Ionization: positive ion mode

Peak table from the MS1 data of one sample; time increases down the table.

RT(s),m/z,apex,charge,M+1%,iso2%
479,495.993,9.1e3,-,-,-
479,476.347,7.5e3,-,-,-
479,718.554,6.9e3,-,-,-
479,774.607,6.4e3,-,-,-
480,558.390,1.8e4,1,34,-
480,497.373,9.8e3,-,-,-
480,677.548,9.5e3,-,-,-
480,184.073,2.6e4,-,-,-
480,125.986,2.7e4,-,-,-
480,366.376,1.3e4,-,-,-
480,310.312,1.0e4,-,-,-
480,280.096,8.1e3,-,-,-
481,387.197,5.5e3,-,-,-
481,389.197,3.4e4,1,20,34
481,520.608,3.2e4,-,-,-
481,377.242,2.3e4,-,-,-
481,562.420,2.3e4,1,28,-
481,564.339,1.9e4,-,-,-
481,584.404,7.6e3,1,29,-
481,499.316,7.4e3,1,29,-
481,348.361,6.6e3,1,29,-
481,565.333,5.9e3,-,-,-
481,315.267,4.7e3,-,-,-
481,812.606,1.0e4,-,-,-
481,794.593,6.7e3,-,-,-
482,762.590,2.7e4,-,-,-
482,760.866,1.0e4,-,-,-
482,111.020,4.6e3,-,-,-
482,744.563,1.6e4,-,-,-
482,229.142,6.4e3,-,-,-
482,466.533,5.5e3,1,38,-
482,796.623,4.5e3,-,-,-
482,501.331,5.4e3,-,-,-
483,540.535,1.7e4,1,32,-
483,538.656,9.8e3,-,-,-
483,541.532,6.0e3,-,-,-
484,354.285,6.2e3,1,20,-
484,330.281,4.6e3,-,-,-
484,236.070,5.7e3,-,-,-
485,104.106,1.3e4,-,-,-
485,890.525,4.6e3,-,-,-
485,337.271,4.6e3,-,-,-
486,395.220,3.2e4,1,21,39
486,354.193,6.6e3,-,-,-
486,796.590,7.8e3,-,-,-
486,393.217,4.7e3,1,27,-
488,519.308,7.7e3,-,-,-
488,702.561,3.1e4,-,-,-
488,740.529,3.0e4,-,-,-
488,339.286,1.2e4,1,19,-
488,588.434,1.0e4,-,-,-
488,301.075,9.1e3,1,19,-
488,584.404,8.9e3,1,27,-
488,359.235,6.4e3,-,-,-
488,283.261,6.3e3,-,-,-
488,590.355,5.5e3,1,30,-
489,802.536,2.8e4,-,-,-
489,783.074,2.8e4,1,7,-
489,741.532,2.4e4,-,-,-
489,808.872,2.3e4,1,5,-
489,812.573,2.3e4,-,-,-
489,805.065,2.1e4,-,-,-
489,380.208,2.1e4,1,22,36
489,830.855,2.0e4,-,-,-
489,794.582,2.0e4,-,-,-
489,610.419,1.9e4,1,30,-
489,798.540,1.8e4,-,-,-
489,771.499,1.8e4,1,47,19
489,840.584,1.8e4,1,36,-
489,339.182,1.7e4,1,19,33
489,723.814,1.1e4,-,-,-
489,700.492,7.5e3,-,-,-
489,783.212,7.1e3,-,-,-
489,378.209,6.9e3,1,27,-
489,437.191,5.0e3,1,28,-
489,778.820,4.9e3,-,-,-
489,767.549,3.8e4,-,-,-
489,872.536,3.7e4,1,38,13
489,820.522,3.3e4,1,35,23
489,792.565,3.2e4,1,40,-
489,850.552,3.0e4,1,33,34
489,816.579,2.7e4,1,21,-
489,796.583,2.6e4,1,19,-
489,745.477,2.6e4,1,51,20
489,625.391,2.5e4,1,37,-
489,770.499,2.0e4,-,-,-
489,666.481,1.9e4,1,38,13
489,742.547,1.7e4,1,24,-
489,681.576,1.6e4,1,39,-
489,846.533,1.4e4,1,34,65
489,898.552,1.1e4,1,41,21
489,247.241,9.1e3,-,-,-
489,876.567,8.3e3,1,37,38
489,714.507,8.1e3,1,34,-
489,780.831,7.9e3,-,-,-
489,261.130,7.0e3,-,-,-
489,682.575,6.7e3,-,-,-
489,803.518,6.5e3,-,-,-
489,729.517,6.4e3,-,-,-
489,363.285,6.0e3,-,-,-
489,630.447,5.9e3,1,41,-
489,638.449,5.7e3,-,-,-
489,824.532,5.3e3,-,-,-
489,599.502,5.0e3,1,40,-
489,670.419,5.0e3,-,-,-
489,327.225,4.7e3,-,-,-
489,567.366,4.6e3,-,-,-
489,349.182,4.4e3,-,-,-
489,413.265,1.6e4,-,-,-
489,818.598,1.4e4,1,18,-
489,764.545,1.3e4,1,34,-
489,713.447,6.3e3,-,-,-
489,739.525,5.5e3,-,-,-
490,405.261,3.0e4,-,-,-
490,651.566,1.1e4,1,42,-
490,305.157,4.3e3,-,-,-
491,566.420,4.3e3,-,-,-
491,612.434,3.2e4,1,30,10
491,719.625,5.8e3,1,49,-
492,365.301,9.1e3,-,-,-
492,236.073,6.2e3,-,-,-
492,590.452,2.8e4,1,29,7
492,762.590,1.6e4,-,-,-
493,310.309,3.0e4,1,20,-
493,351.288,6.9e3,1,19,-
493,383.203,1.1e4,-,-,-
493,494.316,7.7e3,-,-,-
493,236.070,6.4e3,-,-,-
494,284.295,3.4e4,1,18,-
494,473.300,1.8e4,1,21,-
494,451.315,1.4e4,1,23,-
494,494.564,1.3e4,1,34,7
494,812.608,5.5e3,-,-,-
495,354.284,6.6e3,-,-,-
495,427.304,5.1e3,-,-,-
495,548.385,4.5e3,-,-,-
496,548.378,5.0e3,1,32,-
496,236.073,6.2e3,-,-,-
497,336.324,9.2e3,1,19,-
497,217.104,6.4e3,-,-,-
498,236.070,6.6e3,-,-,-
498,472.360,4.5e3,-,-,-
498,734.565,1.1e4,-,-,-
498,568.430,5.0e3,1,43,-
499,357.137,7.1e3,-,-,-
499,359.240,6.8e3,-,-,-
499,166.104,5.9e3,-,-,-
499,770.502,4.7e3,-,-,-
500,752.516,5.6e3,-,-,-
500,785.584,3.2e4,-,-,-
501,372.292,2.8e4,1,22,6
501,236.070,6.4e3,-,-,-
502,752.524,5.1e3,1,36,-
502,767.566,5.1e3,-,-,-
502,534.389,4.5e3,-,-,-
502,425.214,8.6e3,-,-,-
502,312.090,5.2e3,1,25,-
502,149.081,4.5e3,-,-,-
503,685.433,7.6e3,1,45,13
503,220.023,5.0e3,1,16,-
506,406.264,5.6e3,-,-,-
506,522.596,1.3e4,1,38,7
507,708.504,1.0e4,1,42,-
507,217.104,6.5e3,-,-,-
507,776.583,4.5e3,-,-,-
508,663.453,1.6e4,-,-,-
508,732.553,3.6e4,1,35,-
508,737.516,4.9e3,1,45,-
509,688.535,1.5e4,-,-,-
509,693.490,7.6e3,1,41,11
510,689.550,7.6e3,-,-,-
510,644.508,1.7e4,1,35,-
510,649.464,1.4e4,1,34,8
510,284.297,2.1e4,1,18,-
510,209.201,1.9e4,-,-,-
510,332.332,1.4e4,-,-,-
510,312.329,1.2e4,-,-,-
510,167.993,6.2e3,-,-,-
510,140.999,4.4e3,-,-,-
511,561.412,2.6e4,1,31,6
511,605.437,2.3e4,1,31,-
511,600.482,1.7e4,1,36,7
511,229.139,8.4e3,-,-,-
511,236.070,6.2e3,-,-,-
511,831.561,4.7e3,-,-,-
511,517.387,1.7e4,1,31,6
511,556.456,1.5e4,1,32,6
511,473.359,5.8e3,-,-,-
511,512.429,4.7e3,1,33,-
512,217.104,6.3e3,-,-,-
512,444.329,8.5e3,-,-,-
512,261.130,6.5e3,-,-,-
514,136.021,5.9e3,-,-,-
515,149.023,9.7e3,-,-,-
515,413.472,9.1e3,-,-,-
516,220.026,5.1e3,-,-,-
518,759.570,3.9e4,-,-,-
519,234.040,2.1e4,-,-,-
519,261.130,6.2e3,-,-,-
519,220.026,5.9e3,1,14,13
519,831.567,5.3e3,-,-,-
520,538.344,4.4e3,1,19,-
520,550.626,7.7e3,1,43,10
520,459.300,6.1e3,1,31,10
521,220.023,5.6e3,-,-,-
521,762.587,5.0e3,-,-,-
524,229.139,5.8e3,-,-,-
525,279.096,8.0e3,-,-,-
525,321.313,5.4e3,1,25,-
526,488.357,6.3e3,-,-,-
528,229.142,5.2e3,-,-,-
529,229.139,5.2e3,-,-,-
529,166.106,4.7e3,-,-,-
530,312.324,8.0e3,1,20,-
531,220.023,5.1e3,-,-,-
532,279.092,6.2e3,-,-,-
540,280.095,5.5e3,-,-,-
540,262.129,4.9e3,-,-,-
541,532.379,4.6e3,-,-,-
541,220.026,4.5e3,-,-,-
553,217.107,4.9e3,-,-,-
554,732.551,4.7e3,-,-,-
555,229.139,5.0e3,-,-,-
555,220.026,4.3e3,-,-,-
556,279.096,5.2e3,-,-,-
560,166.103,5.0e3,-,-,-
561,147.931,1.5e4,1,2,99
561,166.106,4.8e3,-,-,-
563,781.552,4.3e3,-,-,-
564,532.385,4.7e3,-,-,-
566,493.313,8.0e3,-,-,-
566,217.104,6.4e3,-,-,-
567,429.373,2.8e4,1,28,4
570,209.203,2.3e4,-,-,-
570,332.334,1.8e4,1,23,-
570,338.346,1.2e4,1,21,-
570,312.328,1.1e4,-,-,-
570,280.099,1.0e4,-,-,-
570,141.000,7.6e3,-,-,-
570,167.992,5.2e3,-,-,-
571,493.313,9.0e3,-,-,-
571,229.139,6.5e3,-,-,-
571,761.582,4.5e3,-,-,-
572,220.026,4.8e3,-,-,-
573,234.040,1.6e4,-,-,-
573,569.368,4.8e3,-,-,-
573,553.629,1.0e4,1,5,-
577,229.142,6.9e3,-,-,-
579,488.357,4.5e3,-,-,-
580,810.595,4.6e3,-,-,-
581,493.308,8.1e3,-,-,-
583,229.139,6.8e3,-,-,-
584,532.382,5.0e3,-,-,-
589,532.388,4.8e3,-,-,-
590,220.023,4.4e3,1,19,13
593,229.139,6.6e3,-,-,-
595,279.096,6.9e3,-,-,-
595,229.142,7.2e3,-,-,-
596,493.312,8.4e3,-,-,-
596,532.380,5.0e3,-,-,-
600,216.918,2.6e4,-,-,-
600,332.332,1.3e4,-,-,-
600,375.203,1.1e4,-,-,-
600,141.000,8.9e3,-,-,-
600,312.329,8.2e3,-,-,-
600,167.993,6.9e3,-,-,-
600,338.339,5.8e3,-,-,-
601,125.084,2.3e4,-,-,-
601,217.104,9.8e3,-,-,-
601,166.105,5.9e3,-,-,-
601,810.595,5.6e3,1,45,-
601,576.409,5.4e3,-,-,-
602,123.091,1.2e4,-,-,-
602,109.075,5.8e3,-,-,-
602,532.385,6.0e3,-,-,-
603,236.070,5.3e3,1,17,-
605,166.104,6.1e3,-,-,-
607,217.101,8.6e3,-,-,-
608,558.485,1.1e4,1,36,-
608,518.493,7.7e3,1,41,12
609,492.476,7.0e3,1,37,9
610,532.471,7.4e3,1,40,-
611,229.139,8.4e3,-,-,-
612,808.579,4.5e3,1,49,-
612,783.567,4.4e3,-,-,-
613,429.372,2.4e4,-,-,-
613,430.377,1.2e4,1,23,4
613,217.104,9.0e3,-,-,-
613,279.092,8.1e3,1,18,-
614,220.023,5.3e3,-,-,-
615,532.385,5.1e3,-,-,-
616,220.026,4.4e3,-,-,-
623,217.104,9.0e3,-,-,-
624,760.586,7.4e3,-,-,-
624,236.070,5.7e3,-,-,-
625,532.387,4.8e3,-,-,-
625,217.104,9.1e3,-,-,-
629,234.040,1.5e4,-,-,-
629,220.023,5.8e3,1,17,-
630,138.102,7.6e3,-,-,-
630,141.000,9.5e3,-,-,-
630,338.344,9.0e3,-,-,-
630,280.097,6.8e3,-,-,-
630,310.308,5.5e3,-,-,-
631,111.091,1.2e4,-,-,-
632,97.075,7.0e3,-,-,-
633,102.127,2.2e4,-,-,-
633,149.082,4.4e3,-,-,-
634,136.020,4.7e3,-,-,-
634,279.092,6.8e3,-,-,-
634,326.875,5.6e3,1,14,-
634,532.380,5.4e3,-,-,-
634,254.141,4.8e3,-,-,-
635,147.103,3.7e4,-,-,-
635,106.059,2.4e4,-,-,-
635,361.235,2.0e4,1,20,-
635,149.931,1.2e4,-,-,-
635,301.074,8.0e3,-,-,-
635,437.196,7.2e3,-,-,-
635,463.217,6.9e3,-,-,-
635,158.963,2.7e4,-,-,-
635,669.417,2.4e4,1,33,-
635,118.121,2.1e4,-,-,-
635,359.239,1.7e4,1,16,-
635,148.086,1.2e4,-,-,-
635,121.966,1.1e4,-,-,-
635,713.442,1.0e4,-,-,-
635,421.209,9.6e3,-,-,-
635,185.114,8.9e3,-,-,-
635,425.212,6.6e3,-,-,-
635,150.101,6.3e3,-,-,-
635,441.294,5.6e3,-,-,-
635,204.122,4.8e3,-,-,-
635,447.904,4.4e3,-,-,-
635,226.952,3.6e4,-,-,-
635,165.112,3.3e4,-,-,-
635,261.130,2.8e4,-,-,-
635,217.104,1.5e4,-,-,-
635,576.409,7.7e3,-,-,-
635,189.112,7.4e3,-,-,-
635,110.071,6.7e3,-,-,-
635,532.388,6.3e3,-,-,-
635,207.124,5.0e3,-,-,-
635,162.102,4.7e3,-,-,-
636,723.496,3.4e4,-,-,-
636,666.480,3.1e4,-,-,-
636,305.155,2.8e4,-,-,-
636,808.872,2.3e4,-,-,-
636,783.073,2.3e4,-,-,-
636,858.592,2.1e4,-,-,-
636,393.208,1.6e4,-,-,-
636,524.274,1.4e4,-,-,-
636,830.565,2.7e4,-,-,-
636,818.598,2.0e4,1,30,-
636,810.886,1.5e4,-,-,-
636,721.475,1.5e4,-,-,-
636,912.522,1.4e4,-,-,-
636,856.568,1.3e4,-,-,-
636,544.339,6.6e3,-,-,-
636,844.532,4.0e4,1,32,-
636,751.051,3.8e4,1,36,-
636,728.522,3.5e4,-,-,-
636,474.833,3.4e4,-,-,-
636,198.938,3.2e4,-,-,-
636,232.927,3.0e4,-,-,-
636,791.559,2.9e4,2,58,-
636,592.468,2.6e4,1,32,-
636,273.917,2.3e4,-,-,-
636,842.520,2.3e4,-,-,-
636,494.808,2.2e4,-,-,-
636,816.577,2.1e4,1,69,-
636,764.545,2.1e4,1,51,-
636,786.883,2.0e4,-,-,-
636,793.069,1.9e4,1,50,-
636,764.058,1.7e4,-,-,-
636,730.523,1.6e4,-,-,-
636,870.541,1.5e4,-,-,-
636,385.899,1.5e4,-,-,-
636,784.862,1.4e4,-,-,-
636,868.530,1.3e4,-,-,-
636,566.451,1.1e4,-,-,-
636,240.965,1.1e4,-,-,-
636,723.049,1.0e4,-,-,-
636,860.613,1.0e4,1,50,51
636,722.521,1.0e4,-,-,-
636,490.812,9.7e3,-,-,-
636,784.064,9.5e3,-,-,-
636,426.314,9.4e3,-,-,-
636,762.470,8.3e3,-,-,-
636,828.533,8.0e3,1,57,-
636,346.257,8.0e3,-,-,-
636,738.526,7.7e3,-,-,-
636,417.793,7.3e3,2,67,-
636,476.745,7.2e3,-,-,-
636,802.512,6.9e3,-,-,-
636,771.061,6.7e3,-,-,-
636,321.209,3.6e4,-,-,-
636,464.746,3.6e4,2,43,-
636,776.554,3.4e4,1,51,-
636,385.754,3.3e4,2,43,-
